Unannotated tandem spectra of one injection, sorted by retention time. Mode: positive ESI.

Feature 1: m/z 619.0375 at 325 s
strong (>30%): 268.9913 292.9623 537.1636 559.1796

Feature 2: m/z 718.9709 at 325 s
strong (>30%): 308.9256 308.9429 390.9185 390.9435 472.9219 472.9524 554.9542
medium (5-30%): 104.9909 144.9377 268.9821 269.0005 292.9503 308.9577 374.9510 374.9728 390.0105 390.9685 391.0074 456.9604 456.9814 472.9799 473.0166 473.0349 494.0177 494.9989 495.0396 538.9760 554.9111 594.9641 636.9232

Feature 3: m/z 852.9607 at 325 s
strong (>30%): 269.0005 284.9674 324.0414 432.9995 456.9904 524.9651 538.9368 538.9597 606.9277 606.9623 620.9557 620.9767 620.9908 629.0674 688.9819 702.9874 771.3194

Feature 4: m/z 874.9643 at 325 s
strong (>30%): 186.9912 268.9959 284.9698 448.9901 530.9869 546.9589 546.9786
medium (5-30%): 104.9909 202.9678 284.9555 366.9724 433.0025 449.0020 464.9281 514.9933 530.9481 547.0378 612.9628 620.9803 629.0075 651.0300 711.2231 792.9888 824.8769

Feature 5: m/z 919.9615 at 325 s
strong (>30%): 186.9989 269.0051 432.9995 755.9576
medium (5-30%): 104.9923 186.9854 187.0066 268.1829 269.9948 292.9599 350.9959 351.0222 432.9791 433.0171 508.9775 508.9871 509.9703 510.0592 514.9869 515.0061 586.0449 590.9879 592.0029 612.9976 673.9457 674.0004 674.0369 678.9930 695.9374 695.9893 696.0264 714.9342 714.9567 755.9924 796.9390 796.9905

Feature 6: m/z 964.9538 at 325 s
strong (>30%): 554.9277 620.9418 636.9090 636.9551 702.9688 718.9640 718.9828 741.0335 784.9604 800.9466 882.9564 883.0233
medium (5-30%): 268.9890 269.0051 269.0143 432.9879 433.0142 456.9514 472.9524 515.0125 515.0284 538.9498 538.9760 554.9707 596.9606 597.0121 620.9733 702.9390 703.0172 719.0129 740.9800 801.0421 823.0738 866.9496 866.9868 964.9426

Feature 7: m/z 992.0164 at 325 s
strong (>30%): 268.9843 268.9982 433.0200 581.9901 746.0186 828.0238 828.0562 909.9966 910.0306 910.0602 931.9242

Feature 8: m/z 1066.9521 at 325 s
strong (>30%): 104.9880 268.9751 268.9890 432.9879 493.0125 515.0093 597.0156 656.9703 738.9578 738.9999 761.0430 820.9426 902.9017 902.9313 902.9946 903.0959 924.8595 924.9193 924.9663 924.9877 944.4363 946.8951 946.9210 984.9105 984.9370 1006.8567 1006.9325 1006.9637 1007.0038

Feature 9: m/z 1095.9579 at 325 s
strong (>30%): 931.9070 931.9242 931.9542 932.0057 972.9473 972.9911 1013.9276 1013.9543 1013.9857 1054.9451 1054.9816
medium (5-30%): 268.9843 284.9721 515.0093 844.0526 849.8802 932.0400 972.8859 983.9758 1014.4601 1095.9431

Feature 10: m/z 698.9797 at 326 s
strong (>30%): 120.9687 186.9989 202.9598 268.9935 269.0189 284.9650 284.9839 292.9622 371.1295 538.9400 538.9857 620.9382 620.9662
medium (5-30%): 104.9880 128.9539 284.9982 289.1075 292.9719 374.9619 433.0229 453.1384 456.9513 472.9279 494.0458 540.0040 554.9607 578.9194 621.0187 636.9196 636.9444 639.2374

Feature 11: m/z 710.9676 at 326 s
strong (>30%): 186.9950 202.9598 202.9758 268.9982 284.9721 292.9647 300.9434 448.9662 465.0795 486.9935 644.9561
medium (5-30%): 104.9909 128.9539 187.0046 292.9406 381.9793 383.0760 383.0897 464.9189 464.9523 465.1098 472.9341 487.1020 517.0107 517.0362 562.9174 562.9641 620.9802 629.2682 636.9621 644.9132

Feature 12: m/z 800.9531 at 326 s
strong (>30%): 268.9982 308.9305 374.9646 456.9663 472.9249 472.9615 538.9368 538.9987 554.9078 554.9541 620.9767 636.9196 636.9409 636.9586 636.9905 718.9451
medium (5-30%): 144.9258 186.9912 292.9598 308.9083 374.9836 390.9212 390.9879 456.9843 473.0043 494.0333 495.0364 538.9531 554.9839 702.9538 702.9836

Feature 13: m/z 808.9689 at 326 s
strong (>30%): 562.9307 644.9453 726.9285
medium (5-30%): 104.9865 128.9491 218.9397 268.9935 269.0120 316.9047 350.9880 398.9105 398.9554 480.9221 480.9745 514.9996 562.8674 603.9506 642.9092 685.8869 727.0157

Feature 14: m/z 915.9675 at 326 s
strong (>30%): 104.9880 186.9893 187.0008 202.9558 268.9958 284.9507 284.9626 433.0053 448.9781 514.9996 530.9869 588.0059 588.0366 588.0638 588.0842 669.8696 751.9178 796.2210

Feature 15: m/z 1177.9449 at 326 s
strong (>30%): 268.9843 931.9541 972.8814 972.9778 1013.9409 1014.0661 1054.9176 1054.9678 1054.9951 1055.0134 1095.8732 1095.9104 1095.9523 1096.0081 1096.4315 1136.8458 1136.8932 1136.9738 1137.0258 1137.4666 1177.9578

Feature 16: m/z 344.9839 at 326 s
strong (>30%): 104.9851 104.9923 162.9922 181.0099
medium (5-30%): 132.9984 142.9785 163.0029

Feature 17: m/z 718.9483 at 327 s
strong (>30%): 292.9719 308.9305 390.9323 472.9371
medium (5-30%): 128.9571 144.9275 186.9950 187.0142 226.9841 268.9912 308.9577 374.9374 374.9537 390.8990 390.9823 390.9990 456.9513 456.9784 472.9188 472.9738 472.9860 494.0614 495.0051 495.0520 538.9335 554.8680 554.9409 636.9479

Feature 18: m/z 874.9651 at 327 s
strong (>30%): 186.9950 202.9638 268.9889 284.9673 530.9707 546.9457
medium (5-30%): 104.9851 202.9758 284.9460 366.9615 366.9911 382.9219 382.9439 432.9849 433.0083 433.0200 448.9811 464.9250 464.9492 514.9774 515.0284 546.9227 546.9818 628.9264 628.9687 711.2305 718.9337 793.0402 866.9661

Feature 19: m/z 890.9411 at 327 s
strong (>30%): 562.9340 644.9275 726.9285 808.9241
medium (5-30%): 104.9894 269.0051 292.9574 398.9161 480.9098 480.9283 480.9437 480.9652 685.9385 767.9199 767.9667 809.0240 809.4518 890.9496
weak (<5%): 186.9912 292.9695 398.9414 432.9820 433.0053 481.0053 597.0018 603.9471 685.8796 724.6912 767.8693 767.8926 767.9939 768.4379 845.9561 849.9375 850.4702 866.9661

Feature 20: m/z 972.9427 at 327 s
strong (>30%): 726.9172 726.9437 808.9321 890.9622
medium (5-30%): 186.9969 268.9912 480.9406 515.0124 562.9207 562.9374 642.9128 644.9453 644.9632 726.9816 767.9355 849.9129 891.0210 931.9241 972.9296
weak (<5%): 432.9820 628.9334 645.0310 679.0259 749.0268 749.0537 767.9510 768.4224 809.4078 811.6962 849.9948 850.4742 890.8616 891.0545 931.8898 931.9841

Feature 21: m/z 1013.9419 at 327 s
strong (>30%): 186.9950 268.9958 767.9472 808.9321 808.9561 843.0281 849.9170 849.9907 890.9161 890.9455 891.4447 931.9456 932.0099 932.0228 932.4218 932.4475 972.9165 972.9559 972.9998
medium (5-30%): 104.9880 292.9598 604.0507 644.9168 767.9978 849.9620 850.0112 850.4496 890.8784 891.4741 932.4990 954.0389 954.3427 973.4557

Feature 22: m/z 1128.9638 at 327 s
strong (>30%): 433.0083 800.9187 800.9426 882.9355 882.9647 883.0106 964.9119 964.9512 964.9861 1030.9749 1046.9501 1046.9774 1047.0183
medium (5-30%): 268.9935 636.9160 636.9621 679.0112 718.9300 784.9485 784.9643 784.9879 785.0115 800.9903 843.0322 866.9164 866.9661 867.0033 882.9104 882.9939 883.0273 948.9111 948.9631 949.0280 965.0560 1046.9000 1128.9753

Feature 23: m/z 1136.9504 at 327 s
strong (>30%): 972.9559 1054.9404 1054.9724 1136.9547
medium (5-30%): 432.9907 808.9281 808.9561 890.9119 890.9664 891.0000 1013.9363 1013.9587 1054.8583 1055.0408 1095.9058 1095.9523 1095.9708
weak (<5%): 268.9866 350.9933 562.9407 726.9172 808.9841 809.0120 972.8552 973.4382 980.4833 1013.9856 1055.4653 1095.8593 1096.4362

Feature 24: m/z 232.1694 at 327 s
strong (>30%): 119.0367 161.0798
medium (5-30%): 132.0777 132.0906 133.0858 133.0922 160.0755

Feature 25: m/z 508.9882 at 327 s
strong (>30%): 181.0021 262.9796 344.9769
medium (5-30%): 104.9850 186.9948 202.9796 202.9916 262.1667 263.0047 285.0002 285.0073 292.9619 427.1531

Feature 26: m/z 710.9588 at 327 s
strong (>30%): 187.0025 202.9636 202.9756 268.9955 284.9646 284.9883 300.9528 449.0043 464.9456 465.0577 465.0911 487.0828 562.9300 644.8945
medium (5-30%): 104.9878 120.9640 128.9489 268.9725 292.9498 300.9333 308.9104 308.9400 353.0308 366.9772 374.9586 382.9407 383.0892 433.0077 448.9537 486.9464 530.9830 547.2408 562.8933 569.0713 629.1335 629.2287

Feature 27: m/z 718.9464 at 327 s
strong (>30%): 292.9547 308.9227 390.9429 472.9273 472.9426
medium (5-30%): 128.9521 144.9205 144.9341 186.9909 226.9817 269.0001 292.9763 374.9342 374.9695 390.9651 391.0013 456.9567 456.9718 472.9823 494.8826 495.0358 538.9328 538.9622 538.9785 554.9534 554.9666 554.9799 555.2249 620.9514 656.8973 660.8795

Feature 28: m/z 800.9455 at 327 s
strong (>30%): 292.9450 308.9301 374.9559 390.9374 390.9568 456.9778 472.9212 472.9456 538.9622 554.9070 554.9269 554.9600 636.9435 636.9648
medium (5-30%): 128.9505 186.9775 268.9909 269.0047 284.9599 292.9643 300.9455 324.9066 374.9396 390.9207 456.9327 472.9884 620.9479 620.9864 636.9010 636.9861 718.9027 718.9253 718.9630

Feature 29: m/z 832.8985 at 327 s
strong (>30%): 268.9932 504.8796 504.8954 586.8846 586.9288 668.8799 750.8653 750.8999 832.8862

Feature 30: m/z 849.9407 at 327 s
strong (>30%): 268.9932 515.0150 603.9084 604.0120 644.9481 685.9118 685.9376 726.9163 726.9390 767.9813
medium (5-30%): 186.9929 292.9547 440.0304 603.9395 604.0672 644.9160 644.9802 767.9073 767.9462

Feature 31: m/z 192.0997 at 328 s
strong (>30%): 192.1002 192.1080

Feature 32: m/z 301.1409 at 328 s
strong (>30%): 62.9862 118.9708 118.9815 136.9456

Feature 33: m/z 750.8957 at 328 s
strong (>30%): 586.8880 586.9084
medium (5-30%): 186.9929 268.9909 269.0047 292.9571 340.8810 422.8627 422.8859 504.8639 504.9049 505.0849 587.0957 587.2012 668.8472 668.9017 668.9344 668.9526 669.2543 691.2364 750.8845

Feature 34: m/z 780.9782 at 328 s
strong (>30%): 186.9967 202.9696 269.0047 284.9622 433.0077 448.9716 534.9505 534.9993 556.9380 578.9153 616.9031 632.9954 636.9578

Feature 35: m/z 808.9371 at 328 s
strong (>30%): 480.9184 562.8933 562.9300 644.9196
medium (5-30%): 128.9457 186.9948 268.9886 269.0116 292.9426 292.9667 316.9243 398.9016 398.9128 398.9437 562.9966 603.9532 645.0016 685.9118 685.9449 718.9517 726.9011 726.9314 808.9391

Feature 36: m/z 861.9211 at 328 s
strong (>30%): 128.9505 186.9852 268.9955 269.0047 284.9528 292.9643 433.0165 515.9976 518.0010 533.0054 533.9759 534.0019 615.9716 616.0518 616.0762 637.9938 656.8937 697.8877 697.9545 698.4038 719.9279 719.9580 720.1654 720.1956 738.9034 738.9492 779.8889 779.9398

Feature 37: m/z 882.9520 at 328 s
strong (>30%): 472.9212 538.9622 554.9269 554.9468 554.9733 620.9794 636.9400 718.9253 718.9592 800.9654
medium (5-30%): 128.9473 186.9909 187.0025 268.9794 284.9765 308.9301 374.9614 390.9207 390.9374 390.9790 391.0374 433.0135 456.9537 456.9718 472.9487 472.9640 494.0202 538.9426 538.9915 554.9004 555.0428 620.9444 702.9529 702.9790 800.9177 800.9932

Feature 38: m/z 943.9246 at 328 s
strong (>30%): 186.9948 268.9840 269.0001 269.0186 284.9622 450.9687 614.9989 616.0448 616.0692 697.9248 697.9879 698.0770 738.9072 738.9377 739.4420 779.8928 779.9359 779.9791 780.0419 780.2342 780.3990 801.9440 818.3506 820.8972 820.9575 861.8832 861.9533 861.9822 861.9987 884.3546 902.9131 902.9469

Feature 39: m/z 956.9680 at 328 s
strong (>30%): 186.9967 268.9955 269.0024 269.0047 269.0186 284.9694 448.9686 530.9636 612.9759 628.9573
medium (5-30%): 186.9833 284.9955 432.9726 515.0181 612.9515 628.9291 629.0701 694.9951 710.9223 710.9560 733.1353 733.2152 733.2495 792.9204 792.9402 833.9166 844.9335 866.9567 885.9140 897.2681

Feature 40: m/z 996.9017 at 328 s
strong (>30%): 269.0024 750.8653 750.9115 832.8699 832.8942 832.9470 873.8967 873.9300 914.8215 914.9066 914.9321 955.9440 996.8877
medium (5-30%): 269.0139 284.9741 432.9931 433.0107 586.8608 668.8545 668.9163 750.8345 791.9631 874.3579 906.7089 907.3776 936.8971 937.3746 955.8876 955.9136

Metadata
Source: Homo sapiens
Mass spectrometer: ABI Sciex 6600 TripleTOF
Sample: strain: PLC/PRF/5 (PLC) hepatocellular carcinoma cell line; genotype: wild type; material: Cultured cells; chromatography: HILIC; ACQUITY UPLC BEH Amide (100 x 2.1mm,1.7um)
Study: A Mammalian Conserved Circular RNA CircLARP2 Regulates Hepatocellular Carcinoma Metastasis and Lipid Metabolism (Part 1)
